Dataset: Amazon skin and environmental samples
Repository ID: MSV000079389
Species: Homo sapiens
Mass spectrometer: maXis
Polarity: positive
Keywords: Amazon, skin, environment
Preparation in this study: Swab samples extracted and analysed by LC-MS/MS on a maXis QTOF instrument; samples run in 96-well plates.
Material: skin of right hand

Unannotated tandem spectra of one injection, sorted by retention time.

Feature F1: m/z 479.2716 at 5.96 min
170.081:7 209.114:6 215.116:6 226.961:5 235.245:6 242.171:6 251.170:5 254.102:5 279.060:8 280.976:6 309.200:7 337.273:5 392.684:6 399.148:6 399.301:16 400.309:8 416.170:6 433.138:6 438.742:6 439.809:6 460.335:6 479.274:100

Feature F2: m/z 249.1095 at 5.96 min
98.975:59 109.105:48 133.065:42 136.065:52 158.084:49 159.067:62 166.025:61 172.099:42 172.138:45 180.089:57 180.180:37 190.156:59 193.159:54 194.097:60 198.055:77 200.066:56 219.153:77 231.101:74 233.179:55 235.959:65 245.129:40 249.112:100

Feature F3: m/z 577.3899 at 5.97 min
111.076:13 125.004:16 169.025:16 177.093:18 184.095:18 223.144:16 225.867:17 252.128:14 256.156:15 305.134:14 319.236:14 348.122:16 349.173:14 407.236:17 446.244:16 453.984:16 525.600:16 544.348:17 559.234:14 575.292:25 575.361:36 577.385:100

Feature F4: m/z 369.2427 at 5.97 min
99.082:54 109.028:59 133.099:41 137.083:59 148.122:39 170.117:58 172.091:53 187.037:100 199.137:46 202.107:57 250.895:50 261.122:40 265.120:59 282.274:45 289.186:68 301.185:48 309.158:40 312.126:43 324.325:41 336.033:48 337.200:49 353.267:52

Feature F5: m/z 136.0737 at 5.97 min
99.524:55 136.073:100

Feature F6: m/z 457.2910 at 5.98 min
89.058:7 90.071:11 98.983:12 125.001:25 169.027:12 173.123:7 213.053:7 216.158:7 249.190:8 250.109:7 250.187:8 257.081:9 258.075:7 268.118:9 269.146:9 275.090:44 276.093:9 321.254:8 355.280:7 435.139:9 439.317:11 457.294:100

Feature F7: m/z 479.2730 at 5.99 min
89.063:7 144.102:7 173.102:7 175.040:7 202.113:7 216.076:7 229.066:7 239.232:7 255.127:7 265.107:7 276.998:6 279.060:13 351.129:10 387.158:7 399.308:43 400.308:12 405.158:7 410.858:8 419.755:8 428.180:7 476.291:8 479.273:100

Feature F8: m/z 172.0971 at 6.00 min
79.884:5 86.062:48 87.044:100 105.067:42 132.003:43 137.094:30 140.069:54 146.094:52 155.107:73 170.066:23 172.098:95

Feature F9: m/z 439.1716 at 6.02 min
99.116:26 171.112:29 172.096:30 173.104:31 187.141:40 195.123:38 198.128:24 213.088:29 216.076:96 229.054:30 236.179:29 251.091:25 265.240:26 270.227:30 279.209:29 313.262:26 336.226:28 339.269:36 341.117:25 357.136:30 437.186:28 439.169:100

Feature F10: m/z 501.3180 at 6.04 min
98.985:4 124.999:15 133.085:12 151.111:5 169.025:5 187.036:11 187.085:5 206.109:4 211.117:4 256.093:5 257.081:9 257.137:4 268.117:7 275.095:6 319.111:26 399.307:4 441.297:4 451.129:4 461.175:4 477.211:5 499.364:5 501.319:100

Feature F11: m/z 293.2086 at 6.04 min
99.042:17 107.088:22 121.070:18 122.107:18 140.997:21 149.099:17 151.074:16 161.100:17 165.127:18 189.048:16 213.135:17 223.102:17 224.119:21 238.126:17 238.142:18 249.220:20 257.102:17 271.208:18 275.211:18 277.104:25 291.147:21 293.205:100

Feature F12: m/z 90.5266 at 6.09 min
81.520:100 88.004:57 88.025:50 88.062:8

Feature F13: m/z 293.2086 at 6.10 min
109.103:29 135.077:27 150.135:19 151.011:24 151.096:28 162.096:16 165.129:18 190.167:27 203.055:28 209.114:23 221.114:18 233.061:11 258.884:9 272.122:30 275.023:24 276.158:15 277.220:22 281.079:10 291.187:16 293.212:100

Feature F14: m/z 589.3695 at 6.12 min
125.000:34 158.101:11 169.028:15 241.117:13 253.079:12 257.074:14 262.180:11 271.159:12 317.215:12 319.094:13 335.187:12 344.312:14 346.181:15 353.222:13 407.170:14 432.663:12 463.180:12 487.359:39 488.362:13 581.889:12 587.320:12 589.371:100

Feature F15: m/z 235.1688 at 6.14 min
113.097:87 164.104:100 179.106:84 181.054:92 207.018:50 219.197:75

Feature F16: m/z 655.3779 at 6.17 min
93.077:5 109.068:4 169.027:5 243.243:4 254.105:4 319.240:5 332.188:5 333.200:6 338.267:21 339.267:5 353.215:5 375.194:6 407.906:5 411.130:7 455.157:6 513.377:6 531.395:8 557.405:6 575.411:38 576.420:11 577.415:5 655.379:100

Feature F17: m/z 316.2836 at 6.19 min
106.083:100 111.118:39 121.103:40 127.016:85 128.026:80 130.025:42 151.101:48 155.078:46 161.993:51 163.986:85 201.119:56 210.990:38 230.995:39 252.084:38 255.241:61 270.868:47 271.146:44 277.103:46 279.236:40 314.151:51 314.672:45 316.280:70

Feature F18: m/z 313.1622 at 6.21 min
105.036:27 111.120:20 113.056:43 151.069:24 153.097:24 161.064:28 185.105:23 234.066:20 237.078:23 253.133:25 254.114:20 257.103:50 257.134:21 265.123:22 267.141:20 269.117:28 277.216:21 280.183:20 298.279:24 303.106:23 311.256:79 313.159:100

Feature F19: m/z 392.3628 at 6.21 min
111.118:11 128.146:11 149.024:27 157.180:13 167.035:12 176.123:14 177.108:14 179.032:11 195.200:14 224.214:12 239.149:14 309.148:12 315.168:14 331.167:14 335.228:15 337.693:16 349.355:27 350.360:27 373.660:12 375.249:13 375.332:14 392.360:100

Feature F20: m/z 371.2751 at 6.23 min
85.104:15 99.113:6 187.044:11 237.164:8 269.009:7 285.146:6 290.103:7 303.126:7 307.214:7 310.309:7 314.663:6 324.325:6 329.220:6 349.209:7 352.173:7 353.271:7 355.168:10 369.164:11 369.214:8 369.236:9 369.299:15 371.275:100

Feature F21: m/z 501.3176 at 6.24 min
89.063:16 95.088:19 124.999:64 133.083:28 135.103:14 172.092:12 177.116:20 210.136:13 240.112:13 254.102:23 283.226:16 291.190:18 316.199:12 319.117:14 319.144:13 355.151:14 425.112:12 468.300:12 481.372:19 490.284:13 499.239:13 501.319:100

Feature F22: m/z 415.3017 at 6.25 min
85.106:6 91.059:5 98.985:4 151.113:5 153.168:5 159.115:5 170.094:5 192.193:5 199.207:10 233.070:9 254.105:6 269.032:5 296.250:5 313.211:5 319.225:5 336.258:8 337.674:6 375.306:4 379.237:5 413.207:5 413.263:18 415.303:100

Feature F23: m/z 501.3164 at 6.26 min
113.135:19 124.999:16 125.019:14 136.086:12 169.026:16 177.114:10 181.203:11 199.097:10 249.116:10 268.115:11 287.206:14 319.116:19 342.297:12 441.311:11 441.975:10 444.231:11 467.278:17 482.371:15 498.403:21 499.084:9 499.403:12 501.317:100

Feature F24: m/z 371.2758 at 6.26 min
86.062:9 127.147:7 136.934:6 155.096:6 161.135:5 165.017:6 173.117:6 189.047:6 213.117:6 221.150:6 229.150:7 235.098:5 235.132:6 271.244:6 283.262:43 311.262:6 312.245:6 314.374:6 322.284:6 335.273:6 369.347:9 371.276:100

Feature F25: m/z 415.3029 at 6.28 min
85.102:5 155.068:3 164.978:3 171.060:3 228.134:4 239.195:3 250.102:3 257.070:3 271.211:5 301.212:3 311.245:3 329.189:3 329.689:3 331.212:3 345.416:3 367.121:3 377.296:3 395.142:3 406.273:3 413.207:3 413.715:3 415.302:100

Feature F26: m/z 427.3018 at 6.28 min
85.100:6 95.069:6 105.073:5 121.064:5 125.000:6 151.067:6 173.070:7 176.038:6 202.195:6 216.076:5 231.061:5 265.156:5 295.269:5 309.279:7 328.776:5 333.319:5 355.655:6 359.252:5 363.651:6 402.180:6 407.187:5 427.303:100

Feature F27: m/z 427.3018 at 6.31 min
89.061:6 107.030:4 114.069:5 130.050:4 197.091:4 213.106:4 237.071:4 263.240:4 265.146:4 301.177:4 309.277:4 315.183:6 317.197:4 325.235:4 326.258:4 347.158:4 350.265:5 403.720:4 420.297:4 424.231:4 425.276:4 427.303:100

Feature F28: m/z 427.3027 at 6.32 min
91.051:3 95.084:3 97.101:3 155.111:3 156.140:3 169.035:5 173.065:3 197.144:3 215.128:3 237.066:3 239.109:3 265.143:3 267.163:2 283.169:3 299.245:3 304.710:3 322.308:4 336.660:3 377.157:3 408.159:2 425.287:6 427.302:100

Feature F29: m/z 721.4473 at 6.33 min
124.999:14 133.088:11 169.028:27 183.205:9 227.241:9 257.078:23 325.318:13 333.174:17 342.334:11 371.161:17 376.193:10 407.167:9 411.334:9 421.232:14 465.236:9 619.438:68 620.443:17 621.442:11 700.837:9 718.525:9 719.299:15 721.445:100

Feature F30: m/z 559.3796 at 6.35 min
90.064:3 118.098:3 129.043:3 133.083:3 162.113:3 169.023:4 207.095:3 237.124:3 277.216:3 346.137:3 363.155:3 397.981:3 406.718:3 457.334:3 472.273:3 542.858:3 548.312:7 556.349:7 556.428:3 556.857:5 557.355:5 559.380:100

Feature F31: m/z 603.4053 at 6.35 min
89.059:3 98.987:4 135.111:3 179.119:4 188.995:4 204.125:3 277.223:7 285.267:4 294.058:4 337.174:4 402.220:3 438.226:4 453.734:3 541.229:3 559.281:3 583.436:4 593.354:4 600.373:8 600.464:12 600.880:7 601.474:4 603.407:100

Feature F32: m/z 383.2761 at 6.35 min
97.064:5 105.069:4 109.103:6 115.039:6 115.112:4 133.079:4 144.112:6 160.120:4 173.076:6 175.098:4 233.067:5 283.256:4 314.043:4 340.310:5 342.993:4 355.104:4 355.224:7 363.189:4 366.055:4 371.281:4 381.258:6 383.277:100

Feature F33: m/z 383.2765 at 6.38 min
107.069:4 125.002:4 133.104:3 163.117:3 169.030:3 171.987:4 199.066:3 201.060:4 212.193:4 257.074:3 257.233:4 301.105:3 306.215:4 331.214:3 339.343:4 341.213:3 342.717:4 344.227:3 349.288:3 381.253:3 381.385:3 383.276:100

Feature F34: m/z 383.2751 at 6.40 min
83.085:4 112.021:4 129.046:6 135.116:3 183.103:4 187.142:5 199.201:3 251.138:3 282.223:4 283.226:4 289.081:5 295.180:4 321.250:4 324.204:5 324.322:4 347.162:3 355.220:4 372.224:4 380.889:4 381.207:5 381.253:4 383.276:100

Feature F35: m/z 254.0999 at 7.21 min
87.047:23 87.109:1 104.932:4 111.047:5 119.087:3 127.113:9 153.161:3 167.079:4 172.096:91 172.211:1 173.101:17 186.112:2 187.109:6 189.039:7 189.904:2 194.078:8 196.857:2 213.042:4 215.933:4 233.085:2 237.222:6 254.097:100

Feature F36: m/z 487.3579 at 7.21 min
133.092:6 134.108:3 172.097:3 173.138:3 177.108:3 189.129:3 210.113:3 215.147:4 230.226:3 285.224:4 384.236:3 401.248:3 423.325:4 431.266:3 469.328:7 470.337:6 472.195:3 478.338:4 478.854:3 479.820:3 485.347:5 487.360:100

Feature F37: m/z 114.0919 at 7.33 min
113.059:11 114.066:9 114.092:100 114.120:4 114.154:4

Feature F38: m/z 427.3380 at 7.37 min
97.064:3 109.105:3 125.057:3 139.115:3 139.155:3 187.160:4 188.105:4 217.059:4 224.098:3 275.274:4 281.142:3 281.199:3 283.239:3 349.232:4 386.269:3 391.331:3 391.444:4 392.345:3 393.370:3 411.305:4 425.194:4 427.339:100

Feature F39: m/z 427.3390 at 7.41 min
99.086:2 107.086:2 109.103:2 111.116:2 135.121:2 145.104:2 157.098:3 159.118:2 161.129:2 167.105:2 195.142:2 197.121:3 205.160:2 213.170:2 240.090:2 254.197:2 322.220:2 325.332:2 327.685:2 362.220:2 425.172:2 427.340:100

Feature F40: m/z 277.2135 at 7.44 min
81.035:85 105.071:62 109.105:72 130.082:70 149.025:48 149.133:100 195.063:57 204.090:52 205.083:54 209.186:58 219.159:51 221.161:57 233.036:63 236.142:53 237.118:49 238.184:81 255.126:51 260.094:67

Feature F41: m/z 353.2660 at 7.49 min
93.034:33 107.053:31 111.062:32 113.075:37 131.087:26 132.105:27 137.080:26 139.103:25 172.096:27 234.100:33 293.183:29 295.180:26 295.277:31 311.192:29 331.243:33 331.300:100 333.682:25 334.143:27 335.293:33 336.306:30 339.163:30 353.271:70

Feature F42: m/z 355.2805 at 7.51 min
85.047:6 95.088:6 99.061:12 111.066:6 114.089:10 129.070:6 135.117:8 137.087:6 158.083:6 181.199:6 247.246:6 265.254:16 296.281:6 313.286:6 322.316:6 331.301:18 332.303:9 338.339:12 339.289:11 340.292:6 353.262:11 355.282:100

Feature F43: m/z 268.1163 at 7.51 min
85.101:16 99.119:18 101.058:29 109.101:15 111.116:16 123.115:22 137.139:17 161.133:17 169.120:19 172.098:42 186.115:36 187.114:20 191.147:17 194.133:41 200.125:17 203.132:19 208.090:22 213.141:17 233.167:24 249.257:21 265.253:18 268.116:100

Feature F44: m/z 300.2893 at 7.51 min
83.093:29 97.103:26 111.076:24 125.097:33 127.104:23 170.151:28 174.168:30 183.057:31 189.162:24 193.159:28 197.186:23 227.181:26 240.093:27 241.108:30 245.229:23 253.250:27 257.250:37 263.240:24 271.231:29 281.246:22 282.290:23 300.286:100

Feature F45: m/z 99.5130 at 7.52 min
84.000:50 88.008:100 91.509:81 99.512:59

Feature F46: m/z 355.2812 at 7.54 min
75.028:10 89.044:7 107.083:7 116.071:7 135.118:7 139.115:9 142.109:7 149.133:11 151.146:8 247.240:7 265.250:11 295.187:7 295.266:8 321.303:10 327.120:9 331.301:9 332.315:9 333.312:7 337.393:10 338.336:11 353.257:9 355.281:100

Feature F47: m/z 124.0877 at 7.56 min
81.072:7 116.975:8 121.028:1 124.088:100

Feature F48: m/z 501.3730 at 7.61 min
119.087:11 125.000:21 141.092:11 171.107:13 172.095:19 177.108:11 186.110:11 283.079:11 283.263:17 307.263:11 316.023:12 376.282:14 411.144:11 442.230:11 442.740:13 462.273:10 498.353:16 498.807:45 499.248:11 499.307:34 499.371:21 501.373:100

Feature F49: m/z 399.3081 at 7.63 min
83.060:6 109.103:8 111.118:9 119.085:8 119.966:7 123.113:8 133.102:9 168.039:6 171.138:11 189.130:6 191.186:6 207.003:7 215.017:6 248.116:7 259.163:8 285.338:8 310.159:8 382.368:7 397.292:9 397.341:8 397.377:7 399.306:100

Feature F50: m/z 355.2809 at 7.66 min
77.006:9 97.101:12 99.063:16 101.040:8 109.100:7 111.065:8 121.102:8 125.079:8 127.153:10 135.114:9 235.221:7 243.184:8 265.253:9 266.260:9 295.278:11 313.293:14 320.235:8 331.300:13 332.306:8 339.291:11 344.253:9 355.281:100

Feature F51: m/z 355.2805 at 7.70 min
99.061:11 101.042:15 102.048:7 109.103:9 110.104:7 113.080:12 118.085:8 133.104:8 188.119:8 255.222:9 264.231:7 280.097:7 313.212:7 313.292:19 315.232:10 322.313:7 331.302:21 337.218:8 340.284:8 353.221:8 353.354:13 355.279:100

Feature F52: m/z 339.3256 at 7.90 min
85.103:72 99.123:38 111.087:37 115.078:38 122.103:38 125.097:39 129.092:41 136.121:37 153.130:42 158.129:44 171.146:39 171.182:46 211.212:43 219.210:46 227.197:51 237.218:37 239.234:52 257.247:96 258.250:39 314.202:37 321.320:100 339.321:63

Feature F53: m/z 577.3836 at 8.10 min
113.135:4 249.226:3 257.080:3 262.256:4 279.059:5 323.084:4 334.184:3 349.173:3 367.285:4 383.275:4 385.294:66 386.296:20 387.292:5 447.244:6 465.260:47 466.262:12 523.307:4 567.364:6 574.432:4 574.851:3 575.424:8 577.383:100

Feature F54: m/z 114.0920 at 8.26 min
100.004:9 114.092:100

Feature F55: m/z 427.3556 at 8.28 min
95.086:27 107.090:24 109.101:35 121.103:18 133.097:18 135.119:26 137.130:22 158.980:25 161.131:20 173.134:28 191.183:18 204.183:20 217.196:45 231.214:20 271.250:22 311.230:25 354.190:21 407.373:42 408.373:26 417.826:20 425.336:41 427.360:100

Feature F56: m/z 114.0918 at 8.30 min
97.067:11 114.092:100

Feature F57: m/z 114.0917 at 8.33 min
79.053:9 114.093:100

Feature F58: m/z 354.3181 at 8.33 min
85.047:15 111.118:20 113.075:18 117.074:22 119.066:14 129.074:17 139.115:16 145.108:19 147.080:14 148.120:16 166.086:14 172.096:18 254.102:14 286.993:18 313.300:30 331.302:100 332.302:40 336.299:15 338.343:16 340.317:15 352.210:28 354.318:75

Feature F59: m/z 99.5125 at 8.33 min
77.998:25 97.015:100

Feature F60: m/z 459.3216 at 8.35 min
85.102:7 121.098:7 124.996:7 135.118:14 137.097:7 137.138:6 147.114:12 149.152:8 151.150:6 161.130:7 165.091:7 199.145:7 205.164:7 275.250:7 325.292:7 355.321:6 401.737:7 413.350:7 416.298:9 439.355:14 457.442:9 459.322:100
